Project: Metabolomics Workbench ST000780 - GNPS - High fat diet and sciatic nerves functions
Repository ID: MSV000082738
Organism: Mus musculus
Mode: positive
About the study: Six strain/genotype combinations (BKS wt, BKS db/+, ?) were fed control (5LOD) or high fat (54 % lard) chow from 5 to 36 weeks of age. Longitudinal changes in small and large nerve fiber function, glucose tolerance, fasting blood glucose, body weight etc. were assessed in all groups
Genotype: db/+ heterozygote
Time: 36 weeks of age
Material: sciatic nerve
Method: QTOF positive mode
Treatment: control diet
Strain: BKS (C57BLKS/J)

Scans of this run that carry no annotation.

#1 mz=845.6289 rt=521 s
M/Z;RA
125.0005;87
184.0738;1000
184.9639;65
185.0762;357
581.4377;44
842.9703;247

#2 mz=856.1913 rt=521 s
M/Z;RA
184.0737;335
264.2693;49
292.3001;66
646.6462;52
658.6485;288
661.6110;40
676.6581;335
683.5945;99
684.5998;76
807.5859;151
808.5905;131
838.7126;811
844.6788;1000
845.6801;991

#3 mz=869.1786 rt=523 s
M/Z;RA
146.9820;42
184.0739;546
683.5946;105
684.6001;77
685.6008;97
709.6075;74
710.6122;64
807.5856;130
808.5897;99
809.5943;117
833.5988;100
834.6052;83
844.6766;817
845.6770;701
866.6571;1000
867.6613;797
869.1756;375

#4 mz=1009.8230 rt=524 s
M/Z;RA
184.0738;121
306.2798;124
308.2954;286
587.5380;175
589.5552;61
726.5414;55
815.6961;1000
992.8018;507
1009.8217;90

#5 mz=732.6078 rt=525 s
M/Z;RA
184.0740;133
261.2226;12
263.2366;10
339.2916;21
340.2923;38
341.2962;27
392.2916;14
393.2962;18
394.3011;12
407.3170;22
409.3314;15
433.3330;55
435.3456;199
437.3632;59
591.5630;37
599.5030;167
627.5319;29
697.5800;11
715.5886;66
732.6005;1000

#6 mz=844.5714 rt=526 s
M/Z;RA
125.0012;93
184.0744;1000
184.8530;50
184.9641;69
185.0715;65
185.1701;47
580.4343;75
841.9739;304

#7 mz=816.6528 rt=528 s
M/Z;RA
184.0736;387
185.0764;65
675.6256;1000

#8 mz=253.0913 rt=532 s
M/Z;RA
59.0624;404
116.9678;731
134.9781;61
195.0361;1000

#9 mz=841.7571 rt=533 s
M/Z;RA
184.0727;121
217.0169;44
264.2683;129
265.2711;66
643.6574;106
647.5532;79
660.6631;59
661.6678;363
679.6782;51
823.7190;1000

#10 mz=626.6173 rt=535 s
M/Z;RA
341.3033;117
342.3074;122
608.5676;1000

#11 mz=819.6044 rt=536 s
M/Z;RA
116.9674;47
184.0725;138
195.0356;1000
761.5884;47

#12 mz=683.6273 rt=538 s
M/Z;RA
59.0629;314
383.3152;380
384.3182;461
409.3304;508
410.3340;774
577.5178;153
578.5217;1000

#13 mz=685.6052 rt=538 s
M/Z;RA
59.0624;996
60.0653;180
341.3024;173
342.3025;105
383.3094;168
384.3206;441
385.3209;487
385.3589;47
386.3257;373
409.3247;193
410.3346;538
411.3363;760
412.3405;506
413.3490;61
430.0945;50
578.5194;377
579.5155;330
580.5258;1000
580.5751;43
607.5641;786
608.5721;641
683.5947;141

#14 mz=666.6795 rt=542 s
M/Z;RA
59.0636;162
302.3225;30
339.3040;21
341.3009;73
367.3250;109
395.3598;34
425.3774;35
551.4843;27
551.5074;120
561.5171;67
561.5412;54
607.5543;14
607.5804;56
630.6265;28
631.5524;206
648.6282;72
648.6570;43
649.5865;29
666.6882;1000

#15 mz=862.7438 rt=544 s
M/Z;RA
184.0731;493
185.0769;127
186.0773;136
545.4556;161
547.4768;75
549.4888;359
563.4670;473
565.4839;152
571.4724;139
573.4885;229
575.5012;589
577.5174;98
589.4838;483
590.4851;62
591.4987;356
601.5170;102
603.5293;216
617.5188;54
665.6253;50
677.6384;137
689.6426;79
711.6265;46
804.6894;50
809.5979;87
809.7038;49
827.7086;1000
844.6792;133
845.7141;195
852.6451;904
853.6475;61
858.6998;163

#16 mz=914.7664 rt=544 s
M/Z;RA
597.4861;151
599.5042;194
601.5174;125
856.7132;221
879.7461;1000
897.7527;93
914.7735;713

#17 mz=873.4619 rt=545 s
M/Z;RA
125.0011;75
184.0741;1000
185.0768;272
870.9090;173

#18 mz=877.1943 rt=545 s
M/Z;RA
184.0741;953
185.0764;297
186.0783;218
187.0813;45
689.6479;61
690.6525;50
691.6469;115
697.6164;68
698.6059;49
711.6287;73
821.6133;106
822.6063;94
835.6161;114
836.6134;106
841.7286;72
858.6942;820
859.6955;678
872.7089;827
873.7094;1000
874.7156;63
877.1931;416

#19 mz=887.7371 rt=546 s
M/Z;RA
184.0738;53
339.2901;177
340.2940;117
425.3991;182
426.4020;188
574.4943;32
589.4835;32
590.4857;62
616.5018;31
689.6434;109
690.6455;629
707.6542;31
708.6589;163
870.7202;54
872.7134;41
873.7116;33
880.6746;57
884.7090;39
885.7145;42
887.7331;1000

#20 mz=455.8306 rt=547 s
M/Z;RA
321.2098;1000
339.2209;73
407.3196;178
455.8328;215

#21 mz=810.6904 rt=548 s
M/Z;RA
184.0732;60
264.2682;235
282.2791;49
612.6046;142
627.5384;57
630.6145;407
648.6276;98
792.6678;1000

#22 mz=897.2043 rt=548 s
M/Z;RA
146.9812;82
184.0727;536
504.3476;47
689.6487;155
691.6496;113
711.6303;308
712.6415;118
713.6309;349
714.6293;42
737.6343;58
835.6226;299
836.6328;156
837.6240;449
838.6319;92
861.6274;89
872.7064;562
873.7127;541
894.6876;1000
895.6944;566
897.2098;180

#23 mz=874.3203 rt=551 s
M/Z;RA
125.0006;58
184.0740;1000
185.0769;279
186.0784;61
689.6442;96
871.9074;49
872.7103;41

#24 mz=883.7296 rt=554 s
M/Z;RA
184.0731;124
711.6236;80
835.6158;138
872.7075;1000
873.7095;79

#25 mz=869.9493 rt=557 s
M/Z;RA
146.9827;40
184.0740;780
185.0762;42
575.5016;72
587.4636;42
589.4806;56
613.4799;119
675.5877;48
683.5841;58
684.5915;48
686.6149;94
711.6198;67
807.5760;78
810.6053;128
835.6131;100
844.6761;677
845.6781;183
847.6903;42
865.7046;42
866.6578;1000
867.6630;222

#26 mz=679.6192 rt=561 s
M/Z;RA
264.2664;44
265.2733;47
339.2944;48
360.3565;43
361.3546;57
362.3611;32
363.3677;27
395.3542;50
396.3530;56
397.3690;60
641.6305;157
642.6190;33
642.6426;23
643.6425;46
644.6365;526
661.6006;38
661.6659;314
662.6634;32
679.6136;1000

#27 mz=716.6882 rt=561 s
M/Z;RA
59.0632;305
339.2919;90
339.3140;15
356.9838;18
378.2780;12
432.3156;13
575.5021;100
575.5447;47
601.5191;86
606.5377;16
680.6147;29
680.6472;21
681.5938;17
716.6911;1000

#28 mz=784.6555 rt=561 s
M/Z;RA
184.0728;152
264.2700;105
321.2082;61
337.2508;49
339.2861;20
393.3395;22
395.3546;55
504.3575;74
575.5197;26
586.5815;30
586.6029;42
590.4142;19
590.4575;227
601.5099;25
604.6008;134
604.6449;19
622.6257;35
643.5931;36
643.6145;26
689.6481;25
696.5970;42
724.5671;25
725.4874;21
766.6566;477
784.6456;1000

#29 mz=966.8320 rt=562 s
M/Z;RA
264.2684;90
530.5298;61
548.5374;212
948.8217;1000
966.8270;509

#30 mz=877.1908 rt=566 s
M/Z;RA
184.0727;903
185.0763;264
186.0784;226
187.0814;67
504.3441;116
563.4948;48
575.5021;224
576.4990;56
577.4879;385
579.4911;92
591.5088;73
603.5034;216
603.5303;80
604.5442;56
605.5104;234
617.5131;67
631.5173;42
689.6374;81
690.6462;167
691.6530;540
692.6498;99
818.6848;43
821.5930;103
822.5987;59
835.6149;76
836.6123;81
845.6791;51
858.6904;529
859.6863;415
859.7336;180
866.6510;72
867.6539;44
872.7114;1000
873.7108;858
874.7150;73
877.1896;483

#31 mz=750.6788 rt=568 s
M/Z;RA
263.2386;51
423.3467;92
435.3446;45
437.3629;208
451.3764;1000
453.3927;584
463.3751;50
465.3917;210
477.3897;672
479.4075;543
491.4108;178
493.4204;89
495.4375;66
505.4251;149
507.4394;111
519.4418;53
533.4593;81
535.4666;73
547.4739;105
549.4859;119
561.4839;189
563.5017;114
575.4999;915
577.5210;70
589.5175;215
603.5316;238
617.5464;290
631.5690;193
707.4955;99
715.6404;98

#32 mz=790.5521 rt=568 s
M/Z;RA
184.0732;213
185.0744;49
489.3944;43
490.3936;79
491.4032;187
492.4112;187
493.4173;204
494.4273;65
495.4312;66
517.4205;41
518.4238;153
519.4333;180
521.4504;45
545.4527;72
546.4575;56
547.4662;94
548.4714;61
549.4797;85
573.4801;90
574.4895;116
575.4921;209
600.5051;45
601.5126;96
602.5174;83
603.5264;164
605.5491;1000
675.6267;70
732.5486;60
773.6501;168
790.5502;342

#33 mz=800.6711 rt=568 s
M/Z;RA
184.0763;43
252.2797;22
262.2519;40
264.2667;97
364.3522;21
502.4957;59
503.4046;32
529.4208;48
533.4544;33
547.4699;56
573.4807;20
575.4993;55
590.5839;36
599.4902;27
599.5170;16
602.5831;93
602.6076;26
620.5959;131
620.6354;21
638.5953;24
638.6310;33
659.5900;89
685.6091;53
740.4790;33
780.2503;17
782.5740;23
782.6508;392
782.7338;224
783.6494;33
793.6083;23
800.6680;1000

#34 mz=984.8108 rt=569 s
M/Z;RA
184.0722;11
264.2660;9
265.2561;13
285.2430;28
311.2503;8
313.2732;57
383.2616;13
409.3109;8
427.2997;17
427.3143;8
504.3329;24
523.4697;77
548.5306;23
549.4905;34
549.5347;18
551.5101;26
602.3004;10
603.5544;10
604.4805;10
617.5120;16
703.6417;11
710.5906;71
710.6235;18
711.5715;51
711.5958;121
739.6403;18
756.6400;9
789.6155;12
789.6493;12
790.6143;40
790.6445;12
874.7255;10
894.7080;14
924.6680;50
967.8317;104
984.7975;1000

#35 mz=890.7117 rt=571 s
M/Z;RA
184.0727;61
575.5019;429
577.5157;257
591.4969;1000
593.5107;111
595.4687;43
603.5353;308
617.5132;509
619.5271;434
872.7093;158
873.7461;234
886.7236;162

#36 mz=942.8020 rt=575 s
M/Z;RA
116.9682;60
195.0360;1000
196.0381;133
599.4969;54
601.5206;53
643.5291;65
645.5419;91
884.7131;46
925.7897;43
942.8109;293

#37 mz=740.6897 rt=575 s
M/Z;RA
240.2417;47
265.2546;46
437.3606;110
438.3661;288
439.3712;353
440.3805;574
441.3842;455
465.3932;343
466.3990;1000
467.4009;954
468.4174;289
469.4160;250
493.4242;65
494.4295;319
495.4304;331
496.4372;60
497.4469;164
521.4572;66
522.4614;185
523.4612;249
524.4752;70
525.4771;115
550.4955;288
551.4951;444
552.5035;89
553.5161;117
577.5060;68
578.5187;396
579.5251;838
599.4949;77
606.5497;134
607.5549;458
723.6376;109
738.3113;40

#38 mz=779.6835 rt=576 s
M/Z;RA
59.0625;122
193.0160;7
209.0109;8
221.0499;21
222.0477;22
388.2899;6
390.3142;11
462.2975;10
465.3969;26
467.4111;20
473.3278;8
474.3176;12
474.3400;17
489.3273;6
491.4079;23
493.4221;47
519.4404;32
521.4557;28
525.4563;15
547.4755;42
549.4785;10
552.5003;8
575.5045;38
576.5087;12
577.5062;6
578.5232;19
603.5202;6
606.5483;8
662.6166;5
719.5886;25
726.6070;14
732.5795;9
744.6197;124
762.6354;37
777.1788;5
779.6824;1000

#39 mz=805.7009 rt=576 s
M/Z;RA
59.0631;245
578.5236;17
690.6426;101
805.7000;1000

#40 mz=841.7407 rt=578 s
M/Z;RA
184.0734;56
233.1907;44
337.2740;52
519.4414;58
520.4423;52
542.4283;60
543.4396;212
544.4436;433
545.4548;120
546.4565;250
548.4772;81
569.4547;205
570.4598;415
571.4712;66
572.4763;125
573.4871;500
574.4908;1000
596.4759;71
597.4877;64
598.4910;154
599.5039;98
600.5054;242
601.5171;70
602.5230;200
795.6436;48
806.6720;103
824.6805;565
